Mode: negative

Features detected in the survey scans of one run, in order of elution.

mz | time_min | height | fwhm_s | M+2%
168.839 | 12.64 | 2.1e1 | 8 | -
199.807 | 12.64 | 1.2e1 | 6 | -
112.987 | 12.64 | 8.1e0 | 5 | -
125.930 | 12.65 | 1.7e1 | 4 | -
149.014 | 12.65 | 1.4e1 | 3 | -
144.927 | 12.65 | 1.0e1 | 4 | -
503.066 | 12.66 | 3.6e1 | 10 | -
173.869 | 12.66 | 5.8e0 | 3 | -
177.857 | 12.66 | 3.0e0 | 3 | -
485.043 | 12.67 | 6.0e0 | 3 | -
195.857 | 12.67 | 4.1e0 | 8 | -
514.962 | 12.68 | 2.1e1 | 5 | -
197.856 | 12.68 | 1.1e1 | 7 | -
160.844 | 12.69 | 2.1e1 | 9 | -
486.281 | 12.69 | 1.4e1 | 3 | -
487.021 | 12.69 | 1.1e1 | 3 | -
174.826 | 12.69 | 9.0e0 | 6 | -
205.836 | 12.69 | 6.1e0 | 6 | -
170.834 | 12.70 | 2.8e1 | 11 | -
102.951 | 12.70 | 1.9e1 | 6 | -
312.176 | 12.71 | 1.2e1 | 4 | -
117.928 | 12.72 | 2.6e1 | 13 | -
125.928 | 12.72 | 1.9e1 | 3 | -
515.963 | 12.73 | 1.8e1 | 4 | -
183.013 | 12.73 | 8.5e0 | 7 | -
101.939 | 12.73 | 7.5e0 | 4 | -
514.982 | 12.74 | 2.0e1 | 4 | -
523.989 | 12.74 | 1.9e1 | 8 | -
149.009 | 12.74 | 1.8e1 | 3 | -
178.982 | 12.74 | 7.1e0 | 3 | -
532.021 | 12.74 | 1.4e1 | 4 | -
493.995 | 12.74 | 1.0e1 | 5 | -
125.880 | 12.75 | 1.8e1 | 4 | -
159.875 | 12.75 | 6.7e0 | 4 | -
265.151 | 12.76 | 1.1e1 | 4 | -
118.932 | 12.76 | 1.1e1 | 5 | -
325.180 | 12.78 | 1.1e1 | 3 | -
114.935 | 12.79 | 1.5e1 | 6 | -
118.895 | 12.79 | 4.1e0 | 9 | -
168.839 | 12.80 | 2.0e1 | 10 | -
174.863 | 12.80 | 1.4e1 | 3 | -
429.804 | 12.80 | 5.1e0 | 6 | -
127.869 | 12.81 | 1.8e1 | 5 | -
174.832 | 12.81 | 1.2e1 | 6 | -
713.193 | 12.81 | 9.0e0 | 6 | -
195.811 | 12.82 | 1.8e1 | 18 | -
118.927 | 12.82 | 1.6e1 | 4 | -
112.987 | 12.82 | 8.8e0 | 6 | -
151.879 | 12.82 | 6.0e0 | 4 | -
339.206 | 12.82 | 5.1e0 | 5 | -
381.229 | 12.82 | 5.1e0 | 5 | -
216.861 | 12.84 | 1.2e1 | 3 | -
144.920 | 12.85 | 1.3e1 | 10 | -
125.928 | 12.85 | 1.7e1 | 9 | -
161.867 | 12.85 | 9.1e0 | 5 | -
134.990 | 12.85 | 8.1e0 | 6 | -
103.919 | 12.85 | 6.1e0 | 5 | -
163.869 | 12.86 | 8.1e0 | 3 | -
486.281 | 12.87 | 1.9e1 | 2 | -
123.902 | 12.87 | 6.1e0 | 11 | -
187.845 | 12.87 | 6.1e0 | 4 | -
136.892 | 12.88 | 2.2e1 | 15 | -
189.850 | 12.88 | 7.1e0 | 4 | -
206.832 | 12.88 | 6.1e0 | 5 | -
125.875 | 12.89 | 1.8e1 | 2 | -
118.902 | 12.89 | 1.1e1 | 3 | -
112.984 | 12.89 | 8.1e0 | 6 | -
191.851 | 12.89 | 3.0e0 | 7 | -
134.895 | 12.90 | 3.0e1 | 17 | -
170.835 | 12.90 | 2.9e1 | 3 | -
118.930 | 12.90 | 1.3e1 | 5 | -
168.834 | 12.90 | 1.2e1 | 4 | -
151.890 | 12.90 | 3.0e0 | 5 | -
174.863 | 12.90 | 1.1e1 | 5 | -
353.212 | 12.90 | 7.1e0 | 6 | -
113.921 | 12.91 | 8.4e0 | 2 | -
741.476 | 12.91 | 7.1e0 | 7 | -
161.872 | 12.92 | 1.1e1 | 3 | -
134.991 | 12.93 | 6.1e0 | 3 | -
182.863 | 12.93 | 4.1e0 | 6 | -
117.928 | 12.94 | 2.6e1 | 15 | -
163.863 | 12.94 | 1.2e1 | 4 | -
135.897 | 12.94 | 6.1e0 | 6 | -
217.856 | 12.94 | 4.1e0 | 4 | -
137.895 | 12.94 | 2.6e0 | 5 | -
405.261 | 12.95 | 2.1e1 | 8 | -
162.980 | 12.95 | 1.2e1 | 9 | -
159.875 | 12.95 | 7.1e0 | 5 | -
191.851 | 12.95 | 3.0e0 | 7 | -
141.870 | 12.96 | 6.1e0 | 12 | -
208.826 | 12.97 | 1.2e1 | 7 | -
189.858 | 12.97 | 6.1e0 | 5 | -
113.924 | 12.98 | 8.1e0 | 4 | -
172.833 | 12.99 | 2.5e1 | 4 | -
180.865 | 13.01 | 8.1e0 | 2 | -
103.920 | 13.01 | 7.1e0 | 7 | -
518.969 | 13.02 | 1.1e1 | 5 | -
313.169 | 13.02 | 5.1e0 | 3 | -
102.929 | 13.03 | 1.0e1 | 5 | -
368.960 | 13.03 | 5.1e0 | 5 | -
